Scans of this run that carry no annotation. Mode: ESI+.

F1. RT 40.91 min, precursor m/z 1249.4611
105.1160 : 10
135.1151 : 18
149.0760 : 11
161.1491 : 21
357.0230 : 18
384.7240 : 20
469.5260 : 12
469.9430 : 25
483.9010 : 10
488.5540 : 17
496.7930 : 29
511.8400 : 41
513.8210 : 10
514.6841 : 12
522.9590 : 12
524.6490 : 29
526.4830 : 20
538.8660 : 59
548.8390 : 12
577.8181 : 15
578.8380 : 14
618.8830 : 18
619.9070 : 15
620.5391 : 10
620.9180 : 100
621.3850 : 14
654.0901 : 15
661.2930 : 17

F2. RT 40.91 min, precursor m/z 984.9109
82.9551 : 19
97.0631 : 26
104.0390 : 8
109.0300 : 9
123.1460 : 7
125.0811 : 23
134.8940 : 9
147.0500 : 23
161.1961 : 12
212.0690 : 8
235.0210 : 10
257.2910 : 8
338.3190 : 100
338.6800 : 14
357.4230 : 8
369.2570 : 43
448.6610 : 17
470.3110 : 9
518.2990 : 12
537.4490 : 11
594.6381 : 11
596.9590 : 8
601.0421 : 8
636.0640 : 8
640.9711 : 15
642.5700 : 10
691.8411 : 9
811.5590 : 10

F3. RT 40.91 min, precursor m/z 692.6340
95.0420 : 9
184.0110 : 22
185.0740 : 7
269.0550 : 8
354.8050 : 20
382.7600 : 21
383.8020 : 7
397.9340 : 9
398.7780 : 6
424.8040 : 19
425.1170 : 9
425.7500 : 8
440.1430 : 6
440.8130 : 11
466.9460 : 36
467.9500 : 12
481.7331 : 21
488.8080 : 7
508.9570 : 64
509.9550 : 8
523.9310 : 42
537.9901 : 11
551.0521 : 100
582.8580 : 37
590.8560 : 10
627.2340 : 7
632.8951 : 30
639.5071 : 7

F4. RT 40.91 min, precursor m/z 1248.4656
95.0321 : 17
132.9240 : 20
147.1400 : 32
239.9060 : 20
355.9231 : 44
383.7361 : 30
397.9601 : 25
410.6990 : 22
411.7630 : 19
415.0170 : 18
454.8490 : 19
467.8050 : 22
471.6980 : 37
489.8961 : 41
509.8220 : 26
510.7020 : 36
525.0600 : 23
537.7831 : 55
556.4841 : 19
571.4070 : 25
573.7520 : 17
580.1400 : 26
606.0391 : 25
619.1270 : 28
619.7661 : 100
654.1310 : 18
776.0670 : 18
920.9020 : 24

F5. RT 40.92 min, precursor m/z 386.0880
57.0280 : 3
73.0191 : 12
74.0190 : 11
91.0140 : 12
92.0560 : 4
149.0040 : 14
150.0350 : 8
167.0730 : 13
168.0390 : 6
219.2050 : 5
221.1051 : 16
222.0690 : 23
224.9810 : 46
225.9771 : 49
227.1560 : 7
228.0940 : 8
239.0571 : 16
240.0860 : 24
244.9460 : 6
282.1860 : 8
294.9561 : 3
296.0550 : 7
299.0591 : 8
300.0040 : 14
339.9601 : 3
356.9670 : 6
357.7560 : 100
369.1861 : 5

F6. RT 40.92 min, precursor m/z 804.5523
80.9460 : 2
92.9880 : 2
112.0130 : 2
123.1600 : 2
146.9430 : 24
157.9651 : 2
184.0851 : 39
185.0450 : 3
313.3671 : 2
341.0070 : 2
489.1880 : 3
495.2960 : 6
522.1090 : 2
551.3020 : 7
599.5670 : 9
607.3690 : 3
621.5071 : 100
622.0850 : 3
745.5790 : 39
786.8260 : 2
804.5500 : 29

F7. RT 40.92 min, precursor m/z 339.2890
54.9650 : 25
56.9860 : 100
57.9860 : 16
67.0021 : 18
70.0540 : 16
71.0920 : 45
81.0191 : 35
85.0890 : 28
86.0880 : 15
95.0260 : 33
96.1170 : 16
100.0291 : 20
107.1350 : 14
109.0750 : 35
110.1071 : 13
111.1411 : 38
112.1510 : 22
114.0450 : 24
121.1190 : 29
123.0071 : 21
125.0280 : 16
135.0491 : 25
136.0770 : 17
149.0580 : 13
163.1021 : 18
283.2401 : 41
304.3560 : 45
322.3510 : 50

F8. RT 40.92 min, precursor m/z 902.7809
74.0490 : 14
81.0351 : 11
93.0420 : 4
97.0550 : 5
107.1161 : 6
121.0571 : 12
123.1571 : 4
135.1030 : 6
149.1340 : 2
184.0570 : 6
247.1410 : 4
263.2931 : 4
265.3241 : 6
301.2450 : 4
303.2300 : 5
319.1760 : 3
597.5490 : 6
599.5250 : 58
601.5361 : 60
602.2531 : 4
603.5970 : 21
604.7040 : 5
621.5961 : 100
623.5750 : 98
625.5950 : 28
627.6080 : 3
647.4480 : 3
649.5681 : 3

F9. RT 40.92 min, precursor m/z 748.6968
85.1050 : 22
88.0370 : 62
95.0790 : 12
102.1090 : 100
103.0940 : 23
119.0420 : 13
129.1090 : 14
131.0520 : 11
146.8940 : 30
173.1501 : 10
184.1431 : 85
185.0531 : 12
219.0881 : 11
292.2151 : 10
361.1701 : 55
387.3191 : 19
390.1320 : 24
439.2390 : 13
454.2371 : 11
551.2751 : 13
604.7850 : 19
607.3411 : 13
607.6430 : 11
626.5681 : 88
651.6860 : 12
663.3530 : 11
714.6221 : 16
732.9030 : 11

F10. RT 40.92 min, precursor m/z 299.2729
54.9470 : 46
57.0620 : 100
67.0380 : 24
68.9421 : 39
71.0150 : 67
83.0470 : 65
85.1060 : 24
93.0420 : 19
95.0330 : 57
97.0790 : 44
109.0930 : 42
111.0500 : 20
119.1580 : 20
121.0680 : 18
123.0471 : 23
145.0950 : 19
147.0170 : 19
149.1111 : 21
159.0410 : 34
161.1190 : 30
173.0330 : 19
197.1080 : 21
224.9960 : 20
253.1600 : 44
280.7140 : 20
281.1541 : 82
282.9700 : 37
284.8721 : 20

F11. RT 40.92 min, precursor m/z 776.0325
315.2791 : 14
316.2591 : 18
356.6920 : 17
357.1930 : 11
384.7590 : 52
399.7910 : 13
400.7380 : 19
426.8120 : 43
441.8120 : 22
442.9250 : 7
468.9080 : 49
472.7870 : 9
483.8930 : 25
495.7660 : 17
510.9550 : 100
514.8071 : 60
515.8150 : 14
525.7190 : 13
526.9970 : 17
541.8760 : 9
542.8400 : 55
543.3430 : 13
552.9401 : 8
564.8530 : 18
578.8890 : 37
591.9531 : 25
606.0340 : 35
716.0320 : 51

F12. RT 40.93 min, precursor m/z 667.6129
109.0471 : 10
135.0830 : 14
136.1261 : 11
137.1390 : 13
147.0810 : 12
149.1131 : 8
161.2111 : 23
176.2001 : 8
189.0350 : 6
217.1150 : 8
233.1470 : 11
243.1591 : 5
258.2900 : 5
357.7800 : 6
367.3180 : 7
368.2691 : 9
369.3360 : 24
370.3231 : 100
370.9620 : 8
371.3820 : 95
372.4210 : 33
473.7600 : 5
501.8150 : 6
543.0541 : 8
543.4730 : 11
555.4891 : 9
600.8141 : 8
611.6620 : 7

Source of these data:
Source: Homo sapiens
Instrument: Orbitrap Eclipse
Run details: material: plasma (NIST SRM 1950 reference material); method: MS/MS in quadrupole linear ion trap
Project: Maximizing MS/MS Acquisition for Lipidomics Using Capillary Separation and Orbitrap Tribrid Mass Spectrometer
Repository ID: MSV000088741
